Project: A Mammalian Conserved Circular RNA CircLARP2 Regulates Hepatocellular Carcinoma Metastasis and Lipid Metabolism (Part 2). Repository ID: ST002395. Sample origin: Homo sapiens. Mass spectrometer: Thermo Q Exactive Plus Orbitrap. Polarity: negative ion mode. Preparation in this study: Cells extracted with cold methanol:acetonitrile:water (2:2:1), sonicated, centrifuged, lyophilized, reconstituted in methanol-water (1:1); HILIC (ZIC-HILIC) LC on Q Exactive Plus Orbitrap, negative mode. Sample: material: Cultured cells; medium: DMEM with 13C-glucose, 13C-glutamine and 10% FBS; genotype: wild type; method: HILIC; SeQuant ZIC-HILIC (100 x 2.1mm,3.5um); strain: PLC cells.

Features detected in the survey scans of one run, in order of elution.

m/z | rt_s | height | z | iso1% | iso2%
394.890 | 355 | 7.7e5 | - | - | -
306.919 | 355 | 7.0e5 | - | - | -
334.906 | 355 | 6.5e5 | 1 | 15 | -
374.906 | 355 | 3.8e5 | - | - | -
442.894 | 355 | 3.0e5 | - | - | -
510.882 | 355 | 3.0e5 | - | - | -
386.862 | 355 | 2.8e5 | - | - | -
462.878 | 355 | 2.3e5 | - | - | -
388.858 | 355 | 2.2e5 | - | - | -
414.850 | 355 | 2.2e5 | - | - | -
724.873 | 355 | 2.1e5 | - | - | -
215.922 | 355 | 2.1e5 | - | - | -
578.870 | 355 | 2.0e5 | - | - | -
158.978 | 355 | 2.0e5 | - | - | -
324.878 | 355 | 1.7e5 | - | - | -
410.860 | 355 | 1.7e5 | - | - | -
431.236 | 355 | 8.4e5 | 1 | 30 | 32
402.894 | 355 | 5.8e5 | - | - | -
342.872 | 355 | 3.0e5 | - | - | -
538.869 | 355 | 2.9e5 | 1 | 21 | -
129.976 | 355 | 2.5e5 | - | - | -
606.856 | 355 | 2.0e5 | - | - | -
668.841 | 355 | 2.0e5 | - | - | -
588.898 | 356 | 7.0e5 | - | - | -
656.885 | 356 | 3.4e5 | - | - | -
600.854 | 356 | 2.9e5 | - | - | -
430.925 | 356 | 2.5e5 | - | - | -
482.837 | 356 | 2.3e5 | - | - | -
900.601 | 356 | 2.0e5 | 1 | 73 | -
534.861 | 356 | 1.8e5 | - | - | -
897.590 | 356 | 1.7e5 | - | - | -
346.862 | 356 | 2.0e5 | - | - | -
468.319 | 356 | 2.4e5 | 1 | 39 | -
535.303 | 357 | 2.2e5 | - | - | -
734.249 | 357 | 1.7e5 | - | - | -
601.284 | 357 | 3.1e5 | - | - | -
479.356 | 357 | 2.2e5 | - | - | -
466.294 | 358 | 1.0e6 | 1 | 33 | 14
533.296 | 358 | 8.3e5 | 1 | 26 | -
598.274 | 358 | 6.6e5 | 1 | 33 | 11
557.383 | 358 | 5.4e5 | 1 | 23 | -
469.304 | 358 | 5.2e5 | 1 | 28 | -
367.264 | 358 | 3.2e5 | 1 | 35 | -
477.349 | 358 | 2.8e5 | 1 | 32 | -
475.342 | 358 | 2.4e5 | - | - | -
509.327 | 358 | 2.2e5 | - | - | -
583.372 | 358 | 2.1e5 | 1 | 44 | -
520.257 | 358 | 1.7e5 | - | - | -
479.337 | 358 | 1.7e5 | - | - | -
567.417 | 358 | 1.7e5 | - | - | -
338.270 | 358 | 3.1e5 | 1 | 24 | 26
565.234 | 358 | 2.1e5 | - | - | -
534.281 | 358 | 1.7e5 | - | - | -
562.224 | 358 | 5.1e5 | 1 | 35 | 15
401.148 | 358 | 4.3e5 | - | - | -
666.262 | 358 | 4.0e5 | 1 | 25 | -
399.147 | 358 | 1.9e5 | - | - | -
525.167 | 358 | 1.9e5 | - | - | -
365.183 | 358 | 1.8e5 | - | - | -
382.145 | 358 | 7.5e5 | 1 | 21 | -
438.299 | 358 | 6.1e5 | - | - | -
441.309 | 358 | 5.5e5 | - | - | -
620.355 | 358 | 4.1e5 | 1 | 37 | -
623.365 | 358 | 3.4e5 | - | - | -
469.135 | 358 | 2.6e5 | - | - | -
455.356 | 358 | 2.6e5 | - | - | -
363.176 | 358 | 2.3e5 | - | - | -
354.143 | 358 | 2.1e5 | - | - | -
471.310 | 358 | 1.8e5 | - | - | -
569.424 | 358 | 1.7e5 | - | - | -
449.337 | 359 | 2.2e5 | - | - | -
403.143 | 359 | 1.9e5 | - | - | -
253.217 | 359 | 9.5e5 | 1 | 17 | -
369.137 | 359 | 2.7e5 | 1 | 23 | -
321.204 | 359 | 2.7e5 | 1 | 23 | -
372.116 | 359 | 1.9e5 | - | - | -
398.140 | 359 | 1.9e5 | - | - | -
453.350 | 359 | 4.1e5 | - | - | -
451.343 | 359 | 3.4e5 | - | - | -
537.123 | 359 | 2.0e5 | - | - | -
370.296 | 359 | 1.1e6 | 1 | 28 | 12
388.307 | 359 | 3.2e5 | 1 | 26 | -
353.306 | 359 | 2.4e5 | - | - | -
416.302 | 359 | 2.3e5 | - | - | -
390.313 | 359 | 2.2e5 | - | - | -
452.346 | 359 | 1.9e5 | - | - | -
402.354 | 359 | 1.8e5 | - | - | -
605.111 | 359 | 1.7e5 | 1 | 34 | 48
400.347 | 359 | 1.7e5 | - | - | -
520.910 | 360 | 8.8e5 | - | - | -
537.367 | 360 | 6.8e5 | - | - | -
588.898 | 360 | 6.0e5 | 1 | 12 | -
464.878 | 360 | 5.0e5 | - | - | -
532.866 | 360 | 3.0e5 | - | - | -
656.885 | 360 | 2.8e5 | - | - | -
538.869 | 360 | 2.6e5 | - | - | -
510.882 | 360 | 2.6e5 | - | - | -
223.841 | 360 | 2.5e5 | - | - | -
386.862 | 360 | 2.4e5 | - | - | -
600.854 | 360 | 2.0e5 | - | - | -
